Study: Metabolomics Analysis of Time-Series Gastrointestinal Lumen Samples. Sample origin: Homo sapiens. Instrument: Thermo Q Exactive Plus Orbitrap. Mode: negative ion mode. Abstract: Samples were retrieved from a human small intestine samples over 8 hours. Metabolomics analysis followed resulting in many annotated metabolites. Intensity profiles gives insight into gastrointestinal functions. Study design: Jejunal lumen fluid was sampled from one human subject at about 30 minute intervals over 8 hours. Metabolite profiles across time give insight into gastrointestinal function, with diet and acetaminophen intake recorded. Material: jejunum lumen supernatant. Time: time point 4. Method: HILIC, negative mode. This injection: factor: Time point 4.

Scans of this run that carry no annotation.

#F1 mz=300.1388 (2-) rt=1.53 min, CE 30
55.566 22
95.463 26
96.958 59
216.210 24
300.139 999
365.559 28
420.058 28

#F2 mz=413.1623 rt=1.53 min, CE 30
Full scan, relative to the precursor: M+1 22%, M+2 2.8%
96.958 66
413.160 999

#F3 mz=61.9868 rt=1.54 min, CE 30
61.987 999

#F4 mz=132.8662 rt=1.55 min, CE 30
55.261 15
59.921 16
71.573 17
97.317 21
109.935 18
132.866 999

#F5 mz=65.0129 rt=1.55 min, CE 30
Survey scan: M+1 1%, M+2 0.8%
56.303 12
65.013 999

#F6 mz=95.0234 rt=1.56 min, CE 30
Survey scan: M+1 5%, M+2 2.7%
67.029 514
71.075 12
76.969 17
95.023 999

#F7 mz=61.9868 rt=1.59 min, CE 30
61.987 999

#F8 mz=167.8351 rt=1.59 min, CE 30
132.866 999
167.835 214

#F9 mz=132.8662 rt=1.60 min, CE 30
58.712 24
65.287 22
130.881 22
132.866 999

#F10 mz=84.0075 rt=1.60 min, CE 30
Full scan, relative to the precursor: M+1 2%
57.073 838
59.597 894
63.209 897
65.945 908
67.399 880
73.196 999
81.107 849

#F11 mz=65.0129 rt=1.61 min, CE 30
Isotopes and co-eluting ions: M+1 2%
64.005 15
65.013 999

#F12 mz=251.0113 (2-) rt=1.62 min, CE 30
56.352 38
79.956 999
150.452 38
163.229 44
170.568 42
192.980 46
203.522 198
211.032 679
224.678 42
251.011 774
325.154 47
342.109 65
422.067 244
498.894 47

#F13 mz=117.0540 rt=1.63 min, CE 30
53.951 61
59.012 452
95.854 62
99.924 999

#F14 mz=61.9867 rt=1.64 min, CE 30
61.987 999

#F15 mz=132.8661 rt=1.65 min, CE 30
53.058 24
56.852 24
87.751 24
88.284 21
132.866 999

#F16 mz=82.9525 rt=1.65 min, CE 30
66.958 67
82.952 999

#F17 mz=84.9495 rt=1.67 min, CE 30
68.955 69
84.950 999

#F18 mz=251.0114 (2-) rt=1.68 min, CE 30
79.956 999
80.963 39
151.038 28
163.543 32
203.521 179
204.022 42
211.033 720
211.534 104
251.011 638
327.086 24
341.103 34
342.108 111
393.063 23
407.042 30
421.057 61
422.066 132
423.069 20

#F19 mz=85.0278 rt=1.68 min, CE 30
68.955 836
85.028 999

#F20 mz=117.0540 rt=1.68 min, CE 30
87.030 75
87.043 94
99.924 999

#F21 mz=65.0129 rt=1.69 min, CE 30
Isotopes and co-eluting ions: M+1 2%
64.005 20
65.013 999

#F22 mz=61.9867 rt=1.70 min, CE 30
61.987 999

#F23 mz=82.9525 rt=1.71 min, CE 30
66.958 79
82.952 999

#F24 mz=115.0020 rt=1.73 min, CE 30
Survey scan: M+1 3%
57.846 56
71.012 999
71.196 43
77.785 46
89.888 49

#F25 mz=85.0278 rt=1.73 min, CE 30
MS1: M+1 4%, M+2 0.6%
68.955 66
85.028 999

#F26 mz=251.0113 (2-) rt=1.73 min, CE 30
79.956 999
80.964 48
137.023 27
163.542 30
203.521 220
204.022 23
211.033 738
211.534 111
251.011 709
342.109 127
393.062 23
407.043 22
421.058 58
422.066 155

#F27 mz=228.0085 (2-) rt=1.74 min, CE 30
56.000 32
62.504 32
65.155 35
67.574 30
79.956 717
95.141 39
98.100 37
99.363 34
112.836 39
131.049 43
147.290 43
185.998 65
188.030 999
188.532 91
189.055 67
213.458 36
224.238 37
228.009 731
269.013 370
371.332 38
376.059 144

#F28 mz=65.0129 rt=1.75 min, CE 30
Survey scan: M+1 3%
64.005 16
65.013 999

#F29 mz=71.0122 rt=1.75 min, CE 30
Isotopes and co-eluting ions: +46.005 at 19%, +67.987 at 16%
50.838 98
58.377 84
64.557 103
71.012 999

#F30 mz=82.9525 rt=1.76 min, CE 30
66.958 73
82.952 999

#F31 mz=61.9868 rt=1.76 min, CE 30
61.987 999

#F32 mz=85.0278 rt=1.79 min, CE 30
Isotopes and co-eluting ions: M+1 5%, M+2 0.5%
84.261 35
84.949 427
85.002 38
85.028 999

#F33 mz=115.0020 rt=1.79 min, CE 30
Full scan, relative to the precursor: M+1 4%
71.012 999
115.002 76

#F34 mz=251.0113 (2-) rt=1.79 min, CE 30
60.535 30
61.603 30
69.434 29
71.360 30
79.715 29
79.956 999
80.964 39
152.746 28
200.422 59
203.521 249
207.067 36
211.033 695
211.534 121
251.011 596
298.045 32
342.108 60
380.604 31
404.641 34
421.060 40
422.065 155

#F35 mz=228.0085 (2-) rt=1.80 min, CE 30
79.956 701
131.049 78
148.039 176
148.051 42
185.998 30
188.030 999
188.531 138
189.055 53
199.006 30
228.010 673
245.012 21
269.012 336
376.060 148

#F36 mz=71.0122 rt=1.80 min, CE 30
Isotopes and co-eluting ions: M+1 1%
64.084 65
66.107 68
66.697 63
71.012 999

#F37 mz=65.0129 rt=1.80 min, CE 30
64.005 23
65.013 999

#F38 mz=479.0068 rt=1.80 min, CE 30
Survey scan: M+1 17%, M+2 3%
69.019 23
319.093 410
379.723 23
399.050 999
438.067 24
479.006 430

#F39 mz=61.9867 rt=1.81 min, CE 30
61.987 999

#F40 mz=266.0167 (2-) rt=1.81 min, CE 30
52.391 53
66.659 60
79.956 999
100.979 64
119.587 55
122.695 62
123.007 351
131.293 66
202.778 114
218.527 430
226.038 387
230.996 367
266.017 841
274.306 71
371.110 67
451.070 70

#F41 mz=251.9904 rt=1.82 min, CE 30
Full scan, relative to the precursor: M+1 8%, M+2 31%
79.956 499
99.007 469
112.987 308
142.997 277
173.008 999
249.889 199

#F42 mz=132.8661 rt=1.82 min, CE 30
78.889 22
107.970 23
122.064 20
132.866 999

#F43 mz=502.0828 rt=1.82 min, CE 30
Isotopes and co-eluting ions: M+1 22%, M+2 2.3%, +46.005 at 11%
69.746 26
78.631 22
105.252 24
150.043 28
297.111 202
377.069 999

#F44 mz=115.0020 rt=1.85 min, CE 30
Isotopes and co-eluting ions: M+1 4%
71.012 999

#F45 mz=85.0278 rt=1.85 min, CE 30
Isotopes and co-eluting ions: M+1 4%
56.178 236
60.139 216
85.028 999

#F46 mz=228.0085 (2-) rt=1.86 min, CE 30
55.198 37
56.729 31
69.584 35
73.024 39
74.811 42
79.201 37
79.956 787
80.795 33
85.783 38
86.960 38
93.847 35
121.102 38
131.048 66
148.038 38
153.970 37
185.997 43
188.030 999
188.531 66
228.009 674
245.010 54
269.011 380
376.062 73

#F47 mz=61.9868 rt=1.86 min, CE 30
61.987 999

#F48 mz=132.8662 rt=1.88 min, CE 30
56.141 21
79.850 25
109.887 21
123.907 22
132.866 999

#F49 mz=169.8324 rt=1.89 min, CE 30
132.866 369
134.864 999
169.833 290

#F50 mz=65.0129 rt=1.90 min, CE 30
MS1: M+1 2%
51.856 10
53.988 12
65.013 999

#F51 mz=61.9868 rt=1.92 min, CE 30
61.987 999
